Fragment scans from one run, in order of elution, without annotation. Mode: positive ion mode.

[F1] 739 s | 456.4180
moz <- c(227.1974, 266.0141, 268.0702, 321.2455, 327.2310, 329.1588, 343.2229, 410.0478, 410.1927, 413.2634, 414.2607, 454.3344, 454.4676, 456.4170)
I <- c(8, 8, 7, 8, 8, 7, 16, 10, 7, 13, 9, 7, 7, 100)

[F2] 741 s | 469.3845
moz <- c(90.9754, 101.0673, 139.0091, 155.0085, 172.9898, 205.0172, 229.0406, 229.1159, 252.0604, 301.2147, 427.1889, 435.4037, 466.5245, 469.3849)
I <- c(5, 6, 6, 5, 7, 6, 5, 5, 5, 6, 5, 6, 6, 100)

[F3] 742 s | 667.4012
moz <- c(178.1321, 203.9995, 311.3040, 323.1280, 325.2108, 343.2234, 365.1395, 426.4169, 464.3602, 485.2356, 507.1562, 554.3907, 665.5041, 667.4024)
I <- c(13, 13, 12, 13, 12, 12, 14, 13, 15, 12, 13, 13, 13, 100)

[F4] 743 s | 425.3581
moz <- c(157.0371, 165.0007, 169.0263, 173.0092, 174.9909, 184.0489, 186.0227, 187.0165, 190.9991, 279.0904, 281.1930, 359.2252, 423.3524, 425.3579)
I <- c(12, 8, 7, 10, 11, 10, 7, 8, 8, 9, 8, 9, 9, 100)

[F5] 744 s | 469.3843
moz <- c(90.9810, 158.9810, 173.1246, 267.1013, 281.1130, 336.1522, 376.3670, 383.2157, 388.3889, 401.1410, 466.5282, 467.2659, 467.5455, 469.3849)
I <- c(6, 5, 5, 5, 10, 5, 5, 5, 6, 5, 8, 13, 5, 100)

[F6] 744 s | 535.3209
moz <- c(90.9810, 133.0674, 146.9084, 158.9635, 241.2134, 251.0769, 260.1753, 299.1949, 307.8139, 318.7934, 319.8047, 327.2339, 401.1808, 535.3235)
I <- c(10, 10, 9, 12, 9, 11, 11, 11, 12, 9, 10, 10, 10, 100)

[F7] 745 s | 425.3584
moz <- c(116.9710, 118.9790, 126.9663, 145.0232, 159.0336, 170.9964, 174.9930, 185.0101, 189.0105, 222.0614, 254.1666, 289.1548, 377.2697, 425.3569)
I <- c(17, 13, 12, 13, 13, 14, 33, 33, 34, 14, 15, 16, 13, 100)

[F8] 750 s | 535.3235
moz <- c(109.1024, 111.0439, 161.0075, 168.8645, 185.1318, 187.0462, 200.9985, 218.1922, 237.1065, 269.0899, 283.2738, 301.2303, 448.1883, 535.3251)
I <- c(11, 11, 10, 12, 12, 10, 11, 11, 12, 12, 11, 12, 11, 100)

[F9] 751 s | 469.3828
moz <- c(142.9909, 148.9828, 168.0415, 176.9853, 184.8885, 184.9804, 191.0006, 198.9970, 201.0211, 281.0964, 301.2131, 313.2185, 466.5343, 469.3856)
I <- c(9, 8, 8, 7, 8, 8, 8, 9, 8, 15, 11, 7, 16, 100)

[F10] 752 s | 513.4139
moz <- c(96.0806, 123.0836, 231.1756, 233.0653, 256.2625, 257.2579, 283.2610, 284.2642, 318.7908, 343.2204, 455.3156, 455.4514, 492.5934, 513.4108)
I <- c(9, 10, 9, 11, 12, 15, 17, 17, 9, 15, 9, 9, 9, 100)

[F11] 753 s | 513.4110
moz <- c(102.0951, 200.9901, 256.2677, 261.1221, 275.1066, 283.2673, 284.2982, 305.2422, 325.2112, 343.2219, 344.0998, 377.3240, 381.8085, 513.4133)
I <- c(8, 7, 14, 6, 6, 7, 6, 7, 6, 10, 8, 7, 6, 100)

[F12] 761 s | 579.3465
moz <- c(107.9696, 109.1044, 163.9185, 199.0643, 315.1971, 327.2228, 344.2273, 371.1138, 399.8321, 443.1401, 564.1685, 576.3961, 577.4513, 579.3497)
I <- c(10, 12, 10, 12, 9, 19, 9, 9, 12, 10, 9, 9, 11, 100)

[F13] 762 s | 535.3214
moz <- c(90.9772, 172.8656, 282.2806, 301.2108, 318.7764, 323.2245, 330.2440, 331.9885, 368.1597, 381.8186, 401.1276, 455.8246, 479.1729, 535.3216)
I <- c(16, 14, 19, 28, 12, 12, 12, 11, 11, 13, 13, 12, 13, 100)

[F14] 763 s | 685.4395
moz <- c(120.9647, 279.1400, 279.1732, 283.2599, 321.2370, 351.2526, 505.3687, 619.5333, 620.5223, 670.0884, 683.3758, 683.5665, 683.6249, 685.4319)
I <- c(16, 18, 15, 17, 18, 20, 16, 32, 21, 16, 26, 15, 16, 100)

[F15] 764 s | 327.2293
moz <- c(90.9772, 100.9574, 115.9657, 117.9579, 194.8696, 210.8862, 215.8904, 217.8870, 222.8681, 230.8618, 233.8985, 245.8746, 261.8997, 327.2304)
I <- c(9, 7, 9, 7, 8, 9, 12, 7, 7, 7, 16, 7, 7, 100)

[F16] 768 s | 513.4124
moz <- c(151.0131, 203.1799, 256.2636, 257.9677, 274.2730, 283.2648, 323.2031, 327.2322, 342.1922, 343.2275, 344.0922, 357.1860, 511.4067, 513.4125)
I <- c(7, 7, 8, 7, 7, 20, 8, 11, 9, 8, 6, 8, 9, 100)

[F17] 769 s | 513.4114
moz <- c(99.1184, 137.0964, 158.9610, 191.1050, 256.2636, 283.2650, 284.2679, 319.0960, 327.2247, 341.2407, 348.2529, 374.2990, 456.0327, 513.4115)
I <- c(10, 8, 8, 7, 13, 11, 14, 8, 9, 8, 8, 7, 8, 100)

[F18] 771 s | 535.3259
moz <- c(95.0856, 140.0446, 196.1054, 199.0531, 217.0457, 265.1360, 265.2528, 318.7987, 344.2309, 355.1529, 369.1712, 492.0596, 507.2505, 535.3215)
I <- c(10, 13, 11, 11, 12, 12, 12, 11, 10, 12, 11, 12, 12, 100)

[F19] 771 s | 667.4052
moz <- c(90.9753, 220.1786, 230.0708, 303.1688, 318.1735, 328.2379, 343.2289, 345.2363, 371.2160, 485.3759, 498.1033, 531.1268, 665.5773, 667.4022)
I <- c(13, 11, 10, 9, 11, 10, 19, 11, 14, 11, 11, 10, 13, 100)

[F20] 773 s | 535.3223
moz <- c(235.1302, 255.0578, 271.1250, 273.1548, 282.2827, 301.2061, 327.2301, 336.7974, 397.0863, 453.7841, 504.3668, 532.3091, 533.3156, 535.3231)
I <- c(11, 12, 16, 18, 17, 14, 14, 14, 12, 14, 13, 14, 14, 100)

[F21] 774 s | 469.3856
moz <- c(165.0197, 175.0127, 178.1002, 185.0081, 198.1454, 208.1713, 301.2138, 333.1447, 338.1714, 357.1821, 466.5374, 467.2473, 467.5410, 469.3844)
I <- c(8, 10, 7, 9, 6, 6, 6, 7, 6, 7, 6, 7, 10, 100)

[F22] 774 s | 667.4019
moz <- c(85.1194, 158.9636, 202.0848, 203.0636, 240.2325, 248.9458, 259.1297, 266.0172, 305.2522, 341.2110, 343.2226, 366.1316, 665.5692, 667.3985)
I <- c(13, 13, 12, 12, 13, 15, 12, 12, 12, 13, 30, 12, 24, 100)

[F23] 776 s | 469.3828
moz <- c(101.0672, 139.0419, 158.9684, 166.0529, 167.0302, 187.0759, 194.1200, 340.1852, 343.2244, 374.0257, 405.3317, 466.5426, 467.5305, 469.3846)
I <- c(9, 10, 9, 9, 9, 9, 9, 8, 8, 10, 8, 18, 15, 100)

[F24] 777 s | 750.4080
moz <- c(90.9791, 189.0604, 249.1340, 602.6393, 693.3501, 695.3456, 709.3769, 709.5021, 709.5947, 710.3838, 711.3779, 712.3797, 713.3846, 748.5717)
I <- c(2, 2, 2, 2, 4, 2, 100, 3, 3, 40, 47, 18, 4, 3)

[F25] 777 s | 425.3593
moz <- c(95.0876, 130.9980, 157.0171, 170.9962, 173.0103, 174.9899, 186.9808, 189.0048, 195.0727, 203.0183, 311.1216, 343.2012, 359.2137, 425.3604)
I <- c(15, 21, 13, 15, 13, 13, 17, 20, 12, 13, 17, 12, 23, 100)

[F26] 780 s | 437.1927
moz <- c(107.9676, 118.0832, 181.9462, 255.0517, 303.1271, 326.2120, 327.2282, 329.2455, 347.2225, 373.2308, 389.1786, 399.3198, 435.3161, 437.1943)
I <- c(11, 11, 11, 19, 12, 10, 18, 23, 10, 11, 11, 11, 23, 100)

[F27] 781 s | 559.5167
moz <- c(118.9705, 168.0416, 190.0486, 192.0763, 233.0786, 305.2977, 319.2133, 327.2298, 373.2308, 377.3124, 451.1939, 557.4381, 557.5322, 559.5158)
I <- c(7, 8, 7, 7, 16, 7, 9, 12, 11, 10, 8, 23, 12, 100)

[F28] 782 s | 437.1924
moz <- c(95.0837, 105.0729, 124.0876, 131.1597, 203.0213, 214.2551, 227.1315, 242.2826, 243.0815, 327.2303, 333.1739, 347.2186, 435.3275, 437.1931)
I <- c(16, 13, 15, 14, 13, 17, 14, 22, 15, 17, 19, 17, 23, 100)

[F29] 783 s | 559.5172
moz <- c(173.1872, 174.9890, 189.1670, 232.0860, 257.0966, 326.2273, 327.2200, 328.2252, 373.2390, 428.9737, 439.7903, 557.4373, 557.5295, 559.5162)
I <- c(7, 7, 7, 7, 8, 8, 16, 7, 7, 7, 8, 59, 8, 100)

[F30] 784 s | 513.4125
moz <- c(158.9709, 181.9540, 248.2155, 256.2619, 261.1443, 283.2633, 285.3008, 343.8376, 345.2217, 355.1488, 359.2587, 510.4560, 511.2557, 513.4111)
I <- c(11, 8, 8, 11, 9, 15, 8, 7, 8, 8, 8, 8, 8, 100)

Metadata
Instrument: maXis
Sample: run type: blank
Project: Cave Bacteria Metabolic Profiling
